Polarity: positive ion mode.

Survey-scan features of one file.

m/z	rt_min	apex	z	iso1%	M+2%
145.950	0.07	2.6e1	-	-	-
131.926	0.07	3.0e0	-	-	-
102.021	0.12	1.3e1	-	-	-
241.885	0.13	1.1e1	-	-	-
118.952	0.13	9.1e0	-	-	-
155.016	0.13	7.1e0	-	-	-
183.962	0.13	4.1e0	-	-	-
103.957	0.13	2.0e0	-	-	-
139.028	0.14	1.5e1	-	-	-
135.949	0.14	8.1e0	-	-	-
184.971	0.14	8.8e0	-	-	-
249.048	0.14	5.1e0	-	-	-
147.044	0.14	5.1e0	-	-	-
130.970	0.16	7.0e1	-	-	-
113.966	0.16	3.5e1	-	-	-
128.947	0.16	1.6e1	-	-	-
183.980	0.16	7.1e0	-	-	-
223.062	0.16	6.1e0	-	-	-
159.963	0.18	1.1e1	-	-	-
163.941	0.18	9.1e0	-	-	-
187.959	0.18	4.1e0	-	-	-
118.942	0.19	1.3e1	-	-	-
107.057	0.19	3.0e0	-	-	-
135.939	0.19	8.9e0	-	-	-
117.937	0.20	1.7e1	-	-	-
237.957	0.21	4.1e0	-	-	-
157.904	0.21	2.0e0	-	-	-
111.029	0.23	2.0e1	-	-	-
183.990	0.24	4.1e0	-	-	-
112.964	0.25	1.0e1	-	-	-
117.937	0.25	1.9e1	-	-	-
140.972	0.25	1.2e1	-	-	-
101.045	0.26	9.1e0	-	-	-
191.946	0.29	3.7e0	-	-	-
118.945	0.30	9.1e0	-	-	-
102.011	0.31	7.1e0	-	-	-
110.973	0.31	3.0e0	-	-	-
119.052	0.33	4.1e0	-	-	-
130.972	0.34	6.8e1	-	-	-
179.068	0.34	4.1e0	-	-	-
